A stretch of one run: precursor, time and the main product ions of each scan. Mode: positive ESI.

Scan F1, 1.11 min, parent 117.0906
96.1140 -> 6
98.9528 -> 60
99.9480 -> 50
105.0394 -> 69
114.0450 -> 100
117.0897 -> 58

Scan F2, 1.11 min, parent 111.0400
87.0056 -> 100
96.0107 -> 46
97.0106 -> 52
97.0263 -> 46
99.0220 -> 56
102.0336 -> 54

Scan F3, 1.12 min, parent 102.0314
79.0184 -> 56
84.9593 -> 37
88.0226 -> 100
91.0244 -> 27

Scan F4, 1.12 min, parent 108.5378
77.9950 -> 25
87.0017 -> 11
90.9497 -> 32
97.5008 -> 25
97.6205 -> 11
98.5108 -> 100

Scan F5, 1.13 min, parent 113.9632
113.0234 -> 18
114.0914 -> 100
114.1229 -> 6
114.1505 -> 6

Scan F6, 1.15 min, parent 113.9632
102.5060 -> 100

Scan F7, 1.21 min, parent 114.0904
89.8504 -> 4
114.0903 -> 100

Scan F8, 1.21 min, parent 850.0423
249.8974 -> 29
280.1468 -> 30
319.9407 -> 39
346.9162 -> 33
357.9399 -> 14
366.1401 -> 43
366.4216 -> 14
386.7262 -> 13
402.0309 -> 38
431.9764 -> 9
514.9008 -> 24
543.9660 -> 28
552.8435 -> 25
590.9359 -> 41
615.8282 -> 39
635.9645 -> 27
675.9633 -> 33
676.1796 -> 21
685.9795 -> 17
688.2619 -> 49
694.8173 -> 32
703.8065 -> 26
720.1274 -> 32
720.2874 -> 30
754.7496 -> 15
759.2619 -> 14
771.3604 -> 21
775.3019 -> 13
778.4657 -> 23
807.9974 -> 100
808.1110 -> 23
808.9885 -> 24
810.0618 -> 41
813.0519 -> 26
842.5345 -> 31
850.0492 -> 35

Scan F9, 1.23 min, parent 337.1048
152.1029 -> 39
202.0534 -> 48
226.1545 -> 19
292.8923 -> 39
319.2798 -> 33
319.8519 -> 36
335.1110 -> 27
335.1874 -> 34
337.1005 -> 100

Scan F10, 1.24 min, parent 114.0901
96.0809 -> 33
96.9578 -> 19
114.0913 -> 100

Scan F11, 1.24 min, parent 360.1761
85.0986 -> 23
105.0343 -> 23
163.0754 -> 100
163.8415 -> 13
172.0590 -> 27
173.1272 -> 34
177.0358 -> 34
237.0202 -> 34
270.9374 -> 7
283.1795 -> 27
313.9810 -> 23
331.2104 -> 20

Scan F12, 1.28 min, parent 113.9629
85.3556 -> 22
91.5943 -> 100

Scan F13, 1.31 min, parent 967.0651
157.0806 -> 26
250.9167 -> 30
299.9149 -> 40
319.9337 -> 21
370.9869 -> 39
545.9384 -> 37
554.8038 -> 19
566.9500 -> 35
569.0203 -> 19
596.2053 -> 21
600.9911 -> 20
646.8643 -> 21
657.9739 -> 37
674.2220 -> 30
725.9807 -> 31
741.8945 -> 18
767.5062 -> 19
769.8044 -> 57
779.3813 -> 38
789.9816 -> 28
791.0065 -> 21
797.6119 -> 63
807.0322 -> 27
812.7404 -> 17
816.7861 -> 53
816.9452 -> 17
830.9307 -> 24
834.3208 -> 33
847.0414 -> 25
854.5677 -> 9
886.1298 -> 21
904.8383 -> 20
922.0181 -> 100
923.0149 -> 55
923.9938 -> 33
926.8260 -> 29

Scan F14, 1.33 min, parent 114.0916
108.0888 -> 4
114.0901 -> 100

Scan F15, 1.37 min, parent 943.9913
297.8701 -> 1
339.2211 -> 1
406.9967 -> 1
435.8192 -> 5
442.7647 -> 6
463.3185 -> 10
480.8929 -> 12
619.9198 -> 11
653.1438 -> 6
657.2399 -> 9
704.7615 -> 5
717.9580 -> 7
724.2410 -> 3
762.8981 -> 3
766.5812 -> 6
767.3024 -> 6
774.0130 -> 12
776.7585 -> 11
799.8368 -> 10
807.8965 -> 5
812.0775 -> 4
813.1711 -> 4
856.9055 -> 15
857.3245 -> 12
868.0971 -> 3
884.2255 -> 5
892.7402 -> 3
894.0118 -> 6
897.4565 -> 16
902.1136 -> 5
921.9728 -> 6
942.0421 -> 14
943.9951 -> 100

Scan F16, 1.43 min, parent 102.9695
81.9881 -> 39
88.0227 -> 100
91.0283 -> 34

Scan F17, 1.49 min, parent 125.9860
88.9558 -> 100
97.0381 -> 94
99.0023 -> 82
109.0644 -> 86

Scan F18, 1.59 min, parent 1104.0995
183.0989 -> 100
183.1850 -> 4
184.1090 -> 17
199.0019 -> 15
201.1135 -> 17
251.1246 -> 13
610.7921 -> 10
643.7536 -> 17
644.8536 -> 8
645.0051 -> 17
661.0165 -> 7
668.1809 -> 14
681.7273 -> 18
758.8019 -> 5
783.9943 -> 16
789.9669 -> 9
816.9735 -> 11
829.0121 -> 15
863.4469 -> 19
871.4152 -> 15
886.8163 -> 15
886.9466 -> 10
890.6803 -> 9
902.1255 -> 17
916.3135 -> 21
921.9365 -> 12
944.0320 -> 10
945.0095 -> 14
953.9097 -> 15
975.3024 -> 11
1002.5263 -> 9
1014.2804 -> 6
1039.9227 -> 12
1050.7719 -> 17
1063.4982 -> 22
1094.7775 -> 9

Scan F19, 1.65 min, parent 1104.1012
141.1852 -> 8
154.0951 -> 7
181.0790 -> 7
183.0980 -> 100
183.1742 -> 2
184.1010 -> 14
205.0113 -> 7
224.1261 -> 7
355.0760 -> 7
377.8876 -> 6
544.9028 -> 3
591.8640 -> 5
687.8342 -> 7
706.7786 -> 4
730.8036 -> 5
776.0880 -> 5
820.9498 -> 7
828.7830 -> 6
832.7651 -> 3
847.6313 -> 4
898.0220 -> 3
943.9866 -> 7
947.2839 -> 2
995.6457 -> 6
1022.3873 -> 6
1043.1815 -> 5
1045.4236 -> 3
1046.5873 -> 7
1050.6040 -> 12
1054.3510 -> 2
1058.9131 -> 4
1061.9620 -> 4
1067.4301 -> 3
1075.6488 -> 4
1085.9746 -> 4

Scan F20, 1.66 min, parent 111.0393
87.0016 -> 79
88.0263 -> 55
97.0243 -> 58
99.0147 -> 100
111.0392 -> 80

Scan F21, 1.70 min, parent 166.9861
97.0380 -> 58
98.9547 -> 43
129.9570 -> 46
130.9652 -> 100
131.9292 -> 27
141.0907 -> 34
148.9811 -> 43
149.9578 -> 29
151.1017 -> 41
166.9860 -> 41

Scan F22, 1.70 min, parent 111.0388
88.0230 -> 85
92.9443 -> 65
96.0087 -> 64
97.0282 -> 100
99.0110 -> 64
100.0155 -> 83

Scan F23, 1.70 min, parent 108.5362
81.0707 -> 71
87.0035 -> 99
90.9466 -> 57
105.0128 -> 100
105.0658 -> 27

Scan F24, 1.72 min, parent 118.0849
82.9393 -> 14
99.9419 -> 9
100.9521 -> 12
107.1318 -> 17
118.0859 -> 100

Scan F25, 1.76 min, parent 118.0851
81.0654 -> 14
113.9764 -> 2
118.0860 -> 100

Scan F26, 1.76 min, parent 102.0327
80.0128 -> 71
88.0225 -> 100
88.9482 -> 7

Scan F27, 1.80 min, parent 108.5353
87.0165 -> 36
96.0088 -> 9
98.5143 -> 100

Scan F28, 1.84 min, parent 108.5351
82.7548 -> 16
87.0109 -> 32
88.1700 -> 12
96.0081 -> 16
97.5145 -> 79
98.5127 -> 100
100.0275 -> 14
100.5750 -> 13
106.5175 -> 38

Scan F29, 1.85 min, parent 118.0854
116.9627 -> 15
117.0487 -> 10
117.0723 -> 8
118.0864 -> 100

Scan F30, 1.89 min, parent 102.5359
79.0165 -> 36
84.9593 -> 42
88.0238 -> 100
97.0263 -> 26
100.0355 -> 35
100.0494 -> 12

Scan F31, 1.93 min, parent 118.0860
116.9649 -> 27
117.9689 -> 23
118.0869 -> 100

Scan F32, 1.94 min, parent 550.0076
113.9658 -> 29
133.9693 -> 31
156.0757 -> 39
223.0887 -> 34
224.0726 -> 27
237.0783 -> 19
250.9419 -> 36
267.7402 -> 4
283.0591 -> 29
299.9287 -> 40
316.9645 -> 25
319.9266 -> 26
321.9458 -> 29
347.1904 -> 31
361.9377 -> 29
376.9917 -> 29
405.3101 -> 4
449.9464 -> 16
452.9367 -> 20
458.7556 -> 19
502.9854 -> 4
508.2466 -> 26
516.7204 -> 14
519.0140 -> 33
523.9166 -> 28
526.4951 -> 29
526.9913 -> 100
527.4899 -> 9
529.2766 -> 7
537.4854 -> 26
541.5347 -> 18
543.9476 -> 28
547.7560 -> 29

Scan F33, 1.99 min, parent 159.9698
81.0708 -> 100
88.9295 -> 33
97.9665 -> 21
100.0752 -> 37
107.9606 -> 47
140.9468 -> 37
140.9751 -> 32
141.0884 -> 39
141.9612 -> 38
148.0554 -> 46
159.9715 -> 72

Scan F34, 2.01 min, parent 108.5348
86.9924 -> 32
87.2187 -> 18
97.5086 -> 59
98.0137 -> 58
98.5115 -> 100

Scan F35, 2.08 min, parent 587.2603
115.9973 -> 48
183.0432 -> 79
194.0305 -> 52
199.0244 -> 40
201.0600 -> 44
203.0449 -> 44
217.0464 -> 42
219.0661 -> 44
245.0691 -> 54
249.0655 -> 52
251.0670 -> 36
257.1461 -> 36
258.0773 -> 63
263.0478 -> 47
269.0814 -> 85
279.0732 -> 36
282.0700 -> 57
287.1137 -> 54
297.1385 -> 67
304.9311 -> 45
313.1175 -> 96
314.1142 -> 41
316.0910 -> 43
329.1145 -> 100
329.1948 -> 52
332.1409 -> 44
356.1033 -> 36
418.0838 -> 47
450.1826 -> 43
450.6938 -> 40
453.6563 -> 37
470.3021 -> 41
496.8828 -> 50
532.1389 -> 42
585.3967 -> 58
587.2646 -> 84

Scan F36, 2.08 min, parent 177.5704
88.9314 -> 44
99.0774 -> 36
109.0249 -> 50
111.0791 -> 40
113.9595 -> 41
117.9322 -> 41
141.9564 -> 32
142.0156 -> 53
156.9611 -> 8
157.0532 -> 46
157.9763 -> 37
159.0450 -> 38
159.9664 -> 35
160.0268 -> 26
161.1705 -> 30
166.0345 -> 18
166.0574 -> 52
168.0591 -> 34
168.8202 -> 21
170.1660 -> 64
174.0439 -> 15
175.0683 -> 100

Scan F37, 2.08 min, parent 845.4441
129.0658 -> 2
183.2362 -> 3
195.0398 -> 2
211.0713 -> 2
221.0418 -> 2
221.0921 -> 3
231.0581 -> 2
257.1504 -> 3
262.9446 -> 3
268.0982 -> 6
275.1585 -> 6
279.1271 -> 8
280.1168 -> 4
297.0473 -> 4
297.1425 -> 100
298.1446 -> 16
358.1507 -> 2
373.1100 -> 2
374.1179 -> 2
401.1202 -> 3
415.1080 -> 2
415.1705 -> 2
459.1730 -> 4
487.1996 -> 3
501.1831 -> 3
548.2726 -> 3
571.2949 -> 20
572.2981 -> 4
573.2798 -> 3
587.2559 -> 11
587.7173 -> 2
588.2574 -> 3
589.2804 -> 2
594.0474 -> 3
719.0345 -> 2
808.0096 -> 3

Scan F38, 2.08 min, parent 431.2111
101.0740 -> 17
111.0785 -> 42
112.0861 -> 18
130.0511 -> 23
142.0159 -> 18
147.0749 -> 24
160.9561 -> 17
170.0130 -> 14
173.1377 -> 17
183.0422 -> 36
184.0484 -> 16
201.0524 -> 41
219.0670 -> 14
220.0646 -> 14
228.0868 -> 24
243.0752 -> 15
251.0490 -> 17
254.9889 -> 13
257.1467 -> 100
258.1488 -> 54
261.0719 -> 19
268.0948 -> 36
269.0837 -> 16
269.1212 -> 14
275.1636 -> 51
276.1305 -> 14
286.1242 -> 16
287.1044 -> 14
294.1320 -> 14
297.1419 -> 17
309.1179 -> 16
329.1064 -> 27
357.0680 -> 15
411.0936 -> 13
415.1205 -> 14
416.3216 -> 13

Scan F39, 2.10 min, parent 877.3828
157.9964 -> 12
175.0419 -> 11
197.0327 -> 13
199.0201 -> 18
217.0202 -> 20
219.0103 -> 15
225.0029 -> 11
231.0033 -> 29
237.0387 -> 13
243.0024 -> 15
257.1504 -> 12
258.0551 -> 12
271.0488 -> 11
293.0625 -> 13
310.0309 -> 11
311.0751 -> 25
312.0819 -> 16
317.0782 -> 18
326.0896 -> 14
387.0876 -> 17
397.1357 -> 11
431.0846 -> 35
439.1249 -> 11
517.1535 -> 34
518.1614 -> 16
550.5840 -> 13
573.2678 -> 12
601.2198 -> 11
602.2286 -> 23
603.2300 -> 100
604.2312 -> 44
605.2369 -> 14
654.2521 -> 13
754.5099 -> 13
790.5654 -> 13
828.3032 -> 15

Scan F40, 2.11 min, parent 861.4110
129.0613 -> 10
183.0382 -> 11
201.0500 -> 10
225.0141 -> 11
231.0809 -> 10
245.0443 -> 10
258.0742 -> 10
262.0461 -> 11
269.0688 -> 9
286.1085 -> 9
310.1027 -> 12
312.9253 -> 10
313.1045 -> 10
314.1236 -> 10
328.1282 -> 10
329.1216 -> 16
371.1179 -> 14
373.1004 -> 14
415.1119 -> 24
416.0825 -> 11
442.1753 -> 10
451.1871 -> 9
459.1655 -> 15
501.1870 -> 29
502.1834 -> 16
580.2667 -> 10
587.2617 -> 100
588.2564 -> 38
589.2547 -> 19
589.2996 -> 12
593.2446 -> 10
705.4218 -> 10
710.5366 -> 11
771.3058 -> 14
772.6259 -> 11
792.0193 -> 18

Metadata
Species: Homo sapiens
MS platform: maXis
Sample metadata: time: week 8; method: C18 positive ESI, maXis Q-TOF; material: skin swab, Armpit; treatment: personal products resumed; clinical group: healthy
Project: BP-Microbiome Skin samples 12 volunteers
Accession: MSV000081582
